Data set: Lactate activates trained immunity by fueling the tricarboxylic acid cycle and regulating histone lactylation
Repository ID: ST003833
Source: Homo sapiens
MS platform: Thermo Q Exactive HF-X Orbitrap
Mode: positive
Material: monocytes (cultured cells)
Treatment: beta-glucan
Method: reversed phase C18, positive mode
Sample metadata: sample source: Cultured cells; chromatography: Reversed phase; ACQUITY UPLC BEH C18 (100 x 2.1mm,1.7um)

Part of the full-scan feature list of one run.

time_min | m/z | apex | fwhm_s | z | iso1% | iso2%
7.07 | 137.9544 | 6.9e3 | 136 | - | - | -
7.07 | 87.8478 | 6.5e3 | 36 | - | - | -
7.07 | 129.0699 | 6.3e3 | 15 | - | - | -
7.09 | 149.9610 | 1.9e5 | 32 | - | - | -
7.09 | 144.9808 | 4.8e4 | 209 | - | - | -
7.13 | 143.0339 | 4.9e4 | 15 | - | - | -
7.13 | 134.9964 | 4.3e4 | 284 | - | - | -
7.13 | 96.0444 | 2.7e4 | 51 | - | - | -
7.13 | 88.0903 | 1.9e4 | 18 | - | - | -
7.13 | 86.9641 | 7.6e3 | 241 | - | - | -
7.13 | 120.9889 | 6.9e3 | 13 | - | - | -
7.13 | 73.0760 | 6.0e3 | 81 | - | - | -
7.13 | 132.9553 | 5.3e3 | 13 | - | - | -
7.16 | 116.9859 | 4.0e5 | 141 | - | - | -
7.16 | 101.0084 | 3.0e5 | 42 | - | - | -
7.16 | 131.9614 | 2.6e5 | 10 | - | - | -
7.16 | 140.0682 | 7.6e4 | 107 | - | - | -
7.16 | 87.9717 | 1.2e4 | 215 | - | - | -
7.16 | 154.0494 | 6.9e3 | 38 | - | - | -
7.16 | 144.0768 | 5.8e3 | 24 | - | - | -
7.16 | 138.0662 | 5.8e3 | 31 | - | - | -
7.19 | 74.0600 | 2.3e5 | 20 | - | - | -
7.19 | 88.0832 | 2.8e4 | 18 | - | - | -
7.19 | 88.0707 | 2.8e4 | 13 | - | - | -
7.19 | 149.0122 | 1.8e4 | 160 | - | - | -
7.19 | 134.0811 | 9.8e3 | 334 | - | - | -
7.19 | 132.9027 | 8.1e3 | 292 | - | - | -
7.19 | 145.1223 | 7.5e3 | 41 | - | - | -
7.22 | 140.9617 | 2.9e5 | 129 | - | - | -
7.22 | 88.0612 | 1.6e4 | 26 | - | - | -
7.22 | 159.0652 | 5.3e3 | 22 | - | - | -
7.22 | 140.0341 | 5.2e3 | 29 | - | - | -
7.22 | 135.0553 | 4.3e3 | 22 | - | - | -
7.25 | 95.0855 | 1.1e5 | 13 | - | - | -
7.25 | 139.0501 | 1.0e4 | 59 | - | - | -
7.25 | 151.1481 | 9.1e3 | 24 | - | - | -
7.25 | 107.0703 | 6.4e3 | 37 | - | - | -
7.29 | 89.0791 | 4.4e5 | 8 | - | - | -
7.29 | 145.9544 | 3.3e5 | 162 | - | - | -
7.29 | 105.0335 | 4.5e4 | 8 | - | - | -
7.29 | 149.9529 | 4.0e4 | 36 | - | - | -
7.29 | 88.0217 | 2.6e4 | 37 | - | - | -
7.32 | 140.9617 | 3.1e5 | 7 | - | - | -
7.32 | 143.0339 | 4.3e4 | 20 | - | - | -
7.32 | 88.0904 | 1.8e4 | 11 | - | - | -
7.32 | 143.9624 | 1.2e4 | 89 | - | - | -
7.32 | 145.1011 | 6.8e3 | 31 | - | - | -
7.32 | 131.0896 | 5.8e3 | 43 | - | - | -
7.32 | 142.9557 | 5.7e3 | 21 | - | - | -
7.32 | 120.9808 | 5.0e3 | 15 | - | - | -
7.35 | 113.9637 | 3.1e5 | 7 | - | - | -
7.35 | 122.9421 | 5.8e3 | 14 | - | - | -
7.35 | 73.0841 | 4.6e3 | 27 | - | - | -
7.37 | 88.0708 | 3.4e4 | 7 | - | - | -
7.37 | 137.0295 | 6.6e3 | 14 | - | - | -
7.37 | 107.9598 | 5.2e3 | 14 | - | - | -
7.40 | 88.0832 | 2.8e4 | 23 | - | - | -
7.43 | 89.0596 | 4.3e5 | 14 | - | - | -
7.43 | 134.9586 | 2.7e5 | 13 | - | - | -
7.43 | 108.9592 | 4.1e4 | 21 | - | - | -
7.43 | 121.0165 | 3.6e4 | 275 | - | - | -
7.46 | 109.1012 | 1.7e5 | 16 | 1 | 8 | -
7.46 | 151.1117 | 5.6e4 | 30 | - | - | -
7.49 | 143.9623 | 1.2e4 | 9 | - | - | -
7.49 | 156.1100 | 1.0e4 | 13 | - | - | -
7.49 | 90.0372 | 6.4e3 | 29 | - | - | -
7.49 | 146.9613 | 4.7e3 | 12 | - | - | -
7.52 | 149.1325 | 6.1e4 | 13 | 1 | 10 | -
7.52 | 131.9753 | 4.1e4 | 29 | - | - | -
7.52 | 88.0904 | 2.0e4 | 22 | - | - | -
7.55 | 116.9859 | 3.5e5 | 15 | - | - | -
7.55 | 149.9529 | 4.0e4 | 11 | - | - | -
7.55 | 139.0421 | 2.3e4 | 95 | - | - | -
7.55 | 138.0549 | 1.8e4 | 23 | - | - | -
7.55 | 89.1072 | 1.2e4 | 97 | - | - | -
7.58 | 113.9637 | 3.4e5 | 27 | - | - | -
7.58 | 143.9555 | 9.5e3 | 27 | - | - | -
7.61 | 101.0084 | 3.3e5 | 34 | - | - | -
7.61 | 149.0233 | 1.7e5 | 7 | - | - | -
7.61 | 153.1273 | 1.7e5 | 7 | - | - | -
7.61 | 150.1125 | 1.5e5 | 106 | - | - | -
7.61 | 135.1168 | 5.7e4 | 10 | - | - | -
7.61 | 136.0481 | 5.7e4 | 26 | - | - | -
7.61 | 143.9623 | 1.4e4 | 8 | - | - | -
7.61 | 141.9645 | 1.2e4 | 7 | - | - | -
7.61 | 147.1198 | 1.1e4 | 56 | - | - | -
7.61 | 155.0314 | 5.5e3 | 17 | - | - | -
7.61 | 81.0170 | 5.2e3 | 18 | - | - | -
7.64 | 74.0600 | 2.5e5 | 21 | - | - | -
7.64 | 115.0366 | 5.6e4 | 78 | - | - | -
7.64 | 143.0339 | 3.9e4 | 21 | - | - | -
7.64 | 88.3040 | 8.9e3 | 76 | - | - | -
7.64 | 87.8479 | 8.8e3 | 24 | - | - | -
7.64 | 129.0198 | 7.9e3 | 33 | - | - | -
7.64 | 87.0917 | 6.1e3 | 42 | - | - | -
7.66 | 89.0596 | 4.3e5 | 10 | - | - | -
7.66 | 159.9691 | 2.6e5 | 75 | - | - | -
7.66 | 119.0189 | 2.4e5 | 213 | - | - | -
7.66 | 115.1117 | 3.3e4 | 15 | - | - | -
7.66 | 145.9665 | 3.0e4 | 389 | - | - | -
7.66 | 153.9485 | 1.9e4 | 131 | - | - | -
7.66 | 147.0138 | 1.8e4 | 205 | - | - | -
7.66 | 132.9667 | 1.6e4 | 25 | - | - | -
7.66 | 86.9412 | 4.9e3 | 12 | - | - | -
7.66 | 84.0889 | 4.8e3 | 13 | - | - | -
7.68 | 75.0440 | 1.7e5 | 22 | - | - | -
7.68 | 88.0713 | 3.2e4 | 12 | - | - | -
7.70 | 141.9645 | 1.4e4 | 10 | - | - | -
7.70 | 107.9598 | 6.2e3 | 20 | - | - | -
7.71 | 146.9612 | 5.4e3 | 6 | - | - | -
7.75 | 141.0910 | 3.6e4 | 8 | - | - | -
7.76 | 131.9753 | 4.8e4 | 12 | - | - | -
7.76 | 96.0443 | 2.2e4 | 4 | - | - | -
7.78 | 111.0441 | 6.0e4 | 6 | - | - | -
7.78 | 145.9898 | 3.0e4 | 143 | - | - | -
7.78 | 124.0392 | 2.8e4 | 5 | - | - | -
7.80 | 83.0216 | 5.8e4 | 40 | - | - | -
7.80 | 145.0471 | 5.2e4 | 67 | - | - | -
7.80 | 95.0491 | 2.1e4 | 9 | - | - | -
7.80 | 107.9668 | 1.9e4 | 43 | - | - | -
7.80 | 157.0472 | 5.9e3 | 9 | - | - | -
7.83 | 128.1434 | 1.6e4 | 9 | - | - | -
7.83 | 88.0615 | 1.4e4 | 8 | - | - | -
7.85 | 149.0597 | 8.5e4 | 6 | - | - | -
7.85 | 157.0172 | 4.9e3 | 20 | - | - | -
7.88 | 74.0600 | 2.6e5 | 13 | - | - | -
7.88 | 117.0910 | 1.8e5 | 27 | - | - | -
7.88 | 96.0443 | 2.2e4 | 8 | - | - | -
7.88 | 138.0549 | 1.5e4 | 27 | - | - | -
7.88 | 148.0604 | 5.4e3 | 19 | - | - | -
7.88 | 101.0346 | 4.7e3 | 10 | - | - | -
7.91 | 89.0596 | 4.1e5 | 7 | - | - | -
7.91 | 75.0441 | 3.1e5 | 13 | - | - | -
7.91 | 111.1168 | 1.5e5 | 7 | - | - | -
7.91 | 129.0910 | 1.3e5 | 7 | - | - | -
7.91 | 88.0802 | 4.4e4 | 9 | - | - | -
7.91 | 143.0346 | 2.7e4 | 11 | - | - | -
7.91 | 88.0904 | 2.1e4 | 26 | - | - | -
7.94 | 119.0855 | 3.4e5 | 7 | 1 | 9 | -
7.94 | 149.0961 | 1.8e5 | 7 | - | - | -
7.94 | 135.0804 | 1.1e5 | 7 | - | - | -
7.94 | 107.0855 | 4.6e4 | 55 | - | - | -
7.94 | 133.0648 | 1.3e4 | 14 | - | - | -
7.94 | 91.9554 | 6.0e3 | 11 | - | - | -
7.94 | 113.9768 | 6.0e3 | 30 | - | - | -
7.97 | 120.0197 | 3.3e4 | 262 | - | - | -
7.97 | 143.9553 | 1.3e4 | 21 | - | - | -
7.97 | 154.0493 | 5.4e3 | 23 | - | - | -
7.97 | 140.9665 | 5.1e3 | 17 | - | - | -
8.00 | 86.9559 | 1.2e4 | 253 | - | - | -
8.00 | 101.1073 | 6.4e3 | 23 | - | - | -
8.02 | 74.0600 | 2.7e5 | 11 | - | - | -
8.02 | 149.9529 | 4.3e4 | 6 | - | - | -
8.02 | 151.9497 | 3.0e4 | 160 | - | - | -
8.02 | 139.0421 | 1.9e4 | 66 | - | - | -
8.02 | 121.0720 | 8.3e3 | 25 | - | - | -
8.02 | 154.0496 | 6.8e3 | 41 | - | - | -
8.04 | 140.0682 | 7.5e4 | 91 | - | - | -
8.04 | 137.1325 | 7.4e4 | 7 | - | - | -
8.04 | 88.0832 | 2.6e4 | 19 | - | - | -
8.04 | 158.0125 | 1.1e4 | 92 | - | - | -
8.04 | 120.0808 | 5.1e3 | 16 | - | - | -
8.07 | 101.0084 | 3.4e5 | 11 | - | - | -
8.07 | 155.1430 | 6.2e4 | 8 | - | - | -
8.07 | 143.0339 | 3.1e4 | 28 | - | - | -
8.07 | 88.0611 | 2.2e4 | 21 | - | - | -
8.10 | 119.0189 | 2.4e5 | 21 | - | - | -
8.10 | 122.0811 | 4.5e4 | 92 | - | - | -
8.10 | 96.0443 | 2.2e4 | 13 | - | - | -
8.10 | 129.0199 | 8.7e3 | 58 | - | - | -
8.10 | 126.9896 | 8.4e3 | 104 | - | - | -
8.10 | 156.1383 | 8.1e3 | 33 | - | - | -
8.10 | 118.0838 | 5.4e3 | 37 | - | - | -
8.13 | 159.9691 | 2.2e5 | 34 | - | - | -
8.13 | 158.9722 | 7.3e4 | 109 | - | - | -
8.13 | 90.9485 | 5.5e3 | 11 | - | - | -
8.15 | 141.9635 | 1.9e4 | 68 | - | - | -
8.15 | 101.0233 | 6.7e3 | 48 | - | - | -
8.15 | 145.9511 | 5.8e3 | 22 | - | - | -
8.18 | 134.9622 | 8.7e3 | 101 | - | - | -
8.21 | 153.1274 | 7.3e4 | 11 | - | - | -
8.21 | 135.1168 | 6.4e4 | 11 | - | - | -
8.21 | 151.1481 | 2.2e4 | 11 | - | - | -
8.21 | 145.1223 | 9.8e3 | 93 | - | - | -
8.21 | 89.4653 | 6.6e3 | 32 | - | - | -
8.21 | 144.0768 | 6.6e3 | 11 | - | - | -
8.21 | 101.0032 | 6.5e3 | 21 | - | - | -
8.21 | 102.9553 | 5.7e3 | 32 | - | - | -
8.26 | 101.0961 | 2.3e5 | 67 | - | - | -
8.26 | 143.9967 | 2.0e4 | 26 | - | - | -
8.26 | 133.0859 | 5.3e3 | 40 | - | - | -
8.29 | 134.9586 | 2.7e5 | 46 | - | - | -
8.29 | 113.0961 | 1.9e5 | 57 | 1 | 7 | -
8.29 | 111.1168 | 7.8e4 | 7 | - | - | -
8.29 | 127.1117 | 7.3e4 | 7 | - | - | -
8.29 | 128.0192 | 6.4e4 | 111 | - | - | -
8.29 | 96.0443 | 2.1e4 | 21 | - | - | -
8.29 | 132.9668 | 1.6e4 | 30 | - | - | -
8.29 | 138.0549 | 1.4e4 | 36 | - | - | -
8.29 | 106.5201 | 7.4e3 | 30 | - | - | -
8.31 | 117.0910 | 1.6e5 | 61 | - | - | -
8.31 | 142.1591 | 1.1e5 | 5 | - | - | -
8.31 | 88.0194 | 5.2e4 | 15 | - | - | -
8.31 | 112.9668 | 3.0e4 | 124 | - | - | -
8.31 | 139.9798 | 8.4e3 | 75 | - | - | -
8.31 | 120.0477 | 6.0e3 | 43 | - | - | -
8.31 | 107.9599 | 4.9e3 | 16 | - | - | -
8.31 | 118.9831 | 4.5e3 | 11 | - | - | -
8.34 | 116.9719 | 1.3e5 | 80 | - | - | -
8.34 | 126.9824 | 1.0e4 | 62 | - | - | -
8.34 | 146.0529 | 6.4e3 | 24 | - | - | -
8.34 | 133.9746 | 5.8e3 | 19 | - | - | -
8.34 | 141.8438 | 5.8e3 | 18 | - | - | -
8.34 | 96.0889 | 5.1e3 | 23 | - | - | -
8.37 | 137.0961 | 3.3e4 | 19 | - | - | -
8.37 | 144.9887 | 1.0e4 | 75 | - | - | -
8.37 | 70.0481 | 8.9e3 | 95 | - | - | -
8.37 | 140.0818 | 6.4e3 | 9 | - | - | -
8.41 | 109.1012 | 2.0e5 | 9 | 1 | 6 | -
8.41 | 155.1066 | 1.1e5 | 9 | - | - | -
8.41 | 155.1430 | 6.9e4 | 9 | - | - | -
8.41 | 149.1325 | 5.8e4 | 9 | - | - | -
8.41 | 71.0492 | 1.9e4 | 80 | - | - | -
8.41 | 87.8479 | 1.2e4 | 66 | - | - | -
8.41 | 84.0889 | 5.7e3 | 53 | - | - | -
8.44 | 147.0804 | 4.4e4 | 8 | - | - | -
8.44 | 159.9821 | 2.1e4 | 114 | - | - | -
8.44 | 87.8485 | 8.2e3 | 14 | - | - | -
8.44 | 81.0170 | 6.6e3 | 36 | - | - | -
8.47 | 131.9614 | 2.2e5 | 41 | - | - | -
8.47 | 88.0728 | 4.0e4 | 8 | - | - | -
8.47 | 94.0413 | 3.6e4 | 9 | - | - | -
8.47 | 77.0386 | 2.8e4 | 8 | - | - | -
8.47 | 109.0648 | 2.6e4 | 54 | - | - | -
8.47 | 118.0685 | 2.4e4 | 422 | - | - | -
8.47 | 144.9568 | 2.0e4 | 108 | - | - | -
8.47 | 143.9965 | 1.6e4 | 15 | - | - | -
8.47 | 143.8417 | 6.0e3 | 22 | - | - | -
8.47 | 111.0120 | 4.4e3 | 16 | - | - | -
8.50 | 124.0393 | 2.1e4 | 18 | - | - | -
8.50 | 122.9748 | 1.3e4 | 37 | - | - | -
8.50 | 73.0677 | 7.7e3 | 15 | - | - | -
8.50 | 134.0812 | 7.4e3 | 51 | - | - | -
8.50 | 120.0223 | 6.9e3 | 172 | - | - | -
8.50 | 98.9695 | 6.1e3 | 40 | - | - | -
8.53 | 125.9862 | 2.5e5 | 122 | - | - | -
8.53 | 117.9797 | 2.0e5 | 97 | - | - | -
8.53 | 142.9912 | 6.6e4 | 81 | - | - | -
8.53 | 147.0652 | 2.1e4 | 7 | - | - | -
8.53 | 129.0699 | 1.1e4 | 35 | - | - | -
8.56 | 101.0084 | 3.9e5 | 20 | - | - | -
8.56 | 74.0600 | 2.9e5 | 19 | - | - | -
8.56 | 110.0087 | 1.1e5 | 100 | - | - | -
8.56 | 142.0349 | 4.8e4 | 92 | - | - | -
8.56 | 139.9879 | 4.5e4 | 84 | - | - | -
8.56 | 88.0705 | 4.4e4 | 9 | - | - | -
8.56 | 143.0339 | 3.0e4 | 33 | - | - | -
8.56 | 117.0699 | 2.8e4 | 20 | - | - | -
8.56 | 96.0443 | 2.2e4 | 7 | - | - | -
8.56 | 153.0577 | 9.1e3 | 102 | - | - | -
8.56 | 105.1103 | 7.5e3 | 19 | - | - | -
8.56 | 125.9723 | 7.3e3 | 67 | - | - | -
8.56 | 159.0649 | 5.9e3 | 24 | - | - | -
8.59 | 134.9586 | 3.1e5 | 19 | - | - | -
8.59 | 119.0190 | 2.5e5 | 9 | - | - | -
8.59 | 88.0804 | 4.7e4 | 11 | - | - | -
8.59 | 155.0702 | 1.0e4 | 43 | - | - | -
8.62 | 115.9641 | 1.6e5 | 78 | - | - | -
8.62 | 119.9752 | 8.8e4 | 117 | - | - | -
8.62 | 146.9547 | 4.0e4 | 90 | - | - | -
8.62 | 151.0275 | 3.7e4 | 9 | - | - | -
8.62 | 76.9329 | 1.3e4 | 90 | - | - | -
8.62 | 137.9642 | 1.1e4 | 116 | - | - | -
8.62 | 122.9384 | 9.0e3 | 63 | - | - | -
8.65 | 159.9691 | 2.5e5 | 43 | - | - | -
8.65 | 140.9957 | 1.8e5 | 57 | 1 | 5 | -
8.65 | 121.0284 | 5.7e4 | 9 | - | - | -
8.65 | 149.0266 | 3.8e4 | 7 | - | - | -
8.65 | 112.0062 | 1.7e4 | 93 | - | - | -
8.65 | 151.0300 | 1.6e4 | 7 | - | - | -
8.65 | 111.0095 | 1.6e4 | 73 | - | - | -
8.65 | 88.3040 | 1.2e4 | 49 | - | - | -
8.65 | 130.0168 | 1.1e4 | 106 | - | - | -
8.65 | 119.9571 | 1.1e4 | 91 | - | - | -
8.65 | 113.9767 | 1.0e4 | 35 | - | - | -
8.65 | 126.9675 | 9.7e3 | 63 | - | - | -
8.65 | 133.9302 | 9.6e3 | 104 | - | - | -
8.65 | 133.0859 | 6.7e3 | 11 | - | - | -
8.65 | 152.1070 | 6.1e3 | 57 | - | - | -
8.68 | 96.9719 | 8.5e4 | 116 | - | - | -
8.68 | 101.9646 | 8.4e4 | 79 | - | - | -
8.68 | 96.0443 | 2.0e4 | 11 | - | - | -
8.68 | 141.9833 | 1.7e4 | 82 | - | - | -
8.68 | 118.9492 | 1.7e4 | 90 | - | - | -
8.68 | 139.0502 | 1.1e4 | 51 | - | - | -
8.68 | 103.9621 | 1.1e4 | 74 | - | - | -
8.68 | 108.9266 | 8.0e3 | 212 | - | - | -
8.68 | 134.0379 | 5.2e3 | 32 | - | - | -
8.71 | 139.9633 | 1.4e5 | 139 | - | - | -
8.71 | 132.9830 | 3.2e4 | 60 | - | - | -
8.71 | 102.9322 | 2.0e4 | 84 | - | - | -
8.71 | 83.9298 | 9.3e3 | 80 | - | - | -
8.71 | 89.9609 | 8.1e3 | 87 | - | - | -
8.71 | 120.0478 | 7.6e3 | 20 | - | - | -
8.74 | 97.9688 | 2.2e5 | 135 | 1 | 3 | 86
8.74 | 98.9613 | 1.3e5 | 95 | - | - | -
8.74 | 147.9519 | 1.2e5 | 91 | - | - | -
8.74 | 127.9754 | 1.3e4 | 29 | - | - | -
8.74 | 138.0547 | 1.2e4 | 22 | - | - | -
8.77 | 134.9586 | 3.5e5 | 10 | - | - | -
8.77 | 116.9517 | 1.2e5 | 95 | - | - | -
8.77 | 88.0902 | 2.4e4 | 16 | - | - | -
8.77 | 124.0393 | 2.2e4 | 46 | - | - | -
8.77 | 143.0351 | 1.9e4 | 12 | - | - | -
8.77 | 80.9478 | 9.2e3 | 65 | - | - | -
8.77 | 98.5120 | 8.2e3 | 39 | - | - | -
8.77 | 120.9649 | 8.0e3 | 85 | - | - | -
8.77 | 144.0325 | 7.4e3 | 71 | - | - | -
8.77 | 157.0474 | 6.5e3 | 49 | - | - | -
8.77 | 101.1073 | 5.7e3 | 20 | - | - | -
8.80 | 117.9797 | 2.4e5 | 39 | - | - | -
8.80 | 116.9719 | 1.5e5 | 27 | - | - | -
8.80 | 117.9595 | 6.7e4 | 95 | - | - | -
8.80 | 118.9673 | 5.2e4 | 112 | - | - | -
8.80 | 88.0803 | 3.7e4 | 11 | - | - | -
8.80 | 144.0654 | 2.9e4 | 25 | - | - | -
8.80 | 127.0752 | 2.4e4 | 7 | - | - | -
8.80 | 132.9668 | 2.2e4 | 32 | - | - | -
8.80 | 121.9727 | 1.4e4 | 90 | - | - | -
8.80 | 150.0913 | 4.8e3 | 27 | - | - | -
8.83 | 99.5122 | 9.0e4 | 46 | - | - | -
8.83 | 90.0913 | 9.0e4 | 72 | - | - | -
8.83 | 129.0033 | 1.6e4 | 149 | - | - | -
8.83 | 129.0200 | 7.6e3 | 20 | - | - | -
8.83 | 100.0139 | 7.2e3 | 27 | - | - | -
8.86 | 107.0491 | 7.3e4 | 7 | - | - | -
8.86 | 88.0605 | 2.9e4 | 18 | - | - | -
8.86 | 132.9027 | 6.9e3 | 38 | - | - | -
8.86 | 156.1383 | 6.9e3 | 27 | - | - | -
8.89 | 95.0855 | 2.2e5 | 7 | 1 | 7 | -
8.89 | 81.0699 | 1.6e5 | 15 | - | - | -
8.89 | 109.1012 | 1.3e5 | 15 | 1 | 7 | -
8.89 | 123.1167 | 7.0e4 | 13 | - | - | -
8.89 | 79.0542 | 4.6e4 | 18 | - | - | -
8.89 | 151.1481 | 2.9e4 | 11 | - | - | -
8.89 | 77.0385 | 9.6e3 | 24 | - | - | -
8.89 | 115.9596 | 8.9e3 | 84 | - | - | -
8.92 | 116.9719 | 1.3e5 | 13 | - | - | -
8.92 | 97.0760 | 5.1e4 | 29 | - | - | -
8.92 | 99.0916 | 3.8e4 | 22 | - | - | -
8.92 | 143.0703 | 3.0e4 | 60 | - | - | -
8.92 | 88.0902 | 2.5e4 | 9 | - | - | -
8.92 | 147.0651 | 8.3e3 | 24 | - | - | -
8.92 | 102.9548 | 8.1e3 | 85 | - | - | -
8.92 | 86.9412 | 6.8e3 | 48 | - | - | -
8.92 | 143.8417 | 6.7e3 | 29 | - | - | -
8.95 | 117.0698 | 5.6e4 | 15 | - | - | -
8.95 | 88.0704 | 5.6e4 | 9 | - | - | -
8.95 | 149.9514 | 2.6e4 | 53 | - | - | -
8.95 | 104.9277 | 8.9e3 | 98 | - | - | -
8.95 | 135.9565 | 5.9e3 | 58 | - | - | -
8.98 | 88.0196 | 5.7e4 | 18 | - | - | -
8.98 | 96.0443 | 1.8e4 | 15 | - | - | -
8.98 | 75.0425 | 1.3e4 | 40 | - | - | -
8.98 | 88.1350 | 7.9e3 | 30 | - | - | -
8.98 | 120.0222 | 7.5e3 | 18 | - | - | -
9.01 | 114.9563 | 3.2e5 | 99 | - | - | -
9.01 | 89.0726 | 6.8e4 | 86 | - | - | -
9.01 | 105.0698 | 6.6e4 | 15 | - | - | -
9.01 | 142.9619 | 6.5e4 | 132 | - | - | -
9.01 | 137.1325 | 6.2e4 | 7 | - | - | -
9.01 | 133.1011 | 5.3e4 | 13 | - | - | -
9.01 | 121.1011 | 4.8e4 | 20 | - | - | -
9.01 | 131.0855 | 4.8e4 | 15 | - | - | -
9.01 | 147.0804 | 4.4e4 | 7 | - | - | -
9.01 | 147.1167 | 3.7e4 | 13 | - | - | -
9.01 | 149.0960 | 3.2e4 | 15 | - | - | -
9.01 | 155.1065 | 3.1e4 | 16 | - | - | -
9.01 | 159.1168 | 3.0e4 | 13 | - | - | -
9.01 | 149.1324 | 2.9e4 | 11 | - | - | -
9.01 | 153.0909 | 2.8e4 | 24 | - | - | -
9.01 | 129.0698 | 2.7e4 | 11 | - | - | -
9.01 | 145.1011 | 2.4e4 | 13 | - | - | -
9.01 | 143.0855 | 1.5e4 | 18 | - | - | -
9.01 | 102.0117 | 1.0e4 | 156 | - | - | -
9.01 | 92.0575 | 9.6e3 | 13 | - | - | -
9.01 | 148.9735 | 7.3e3 | 42 | - | - | -
9.01 | 134.0811 | 6.9e3 | 20 | - | - | -
9.01 | 152.0198 | 6.8e3 | 37 | - | - | -
9.04 | 102.0092 | 6.0e4 | 179 | - | - | -
9.04 | 95.9734 | 1.5e4 | 114 | - | - | -
9.04 | 145.9510 | 5.9e3 | 9 | - | - | -
9.07 | 136.9541 | 1.7e5 | 11 | - | - | -
9.07 | 100.9318 | 2.5e4 | 429 | - | - | -
9.07 | 96.0443 | 1.8e4 | 15 | - | - | -
9.07 | 156.1383 | 1.2e4 | 16 | - | - | -
9.07 | 142.9557 | 8.6e3 | 98 | - | - | -
9.07 | 122.9384 | 8.6e3 | 35 | - | - | -
9.07 | 101.0032 | 7.3e3 | 31 | - | - | -
9.10 | 144.9808 | 3.8e4 | 37 | - | - | -
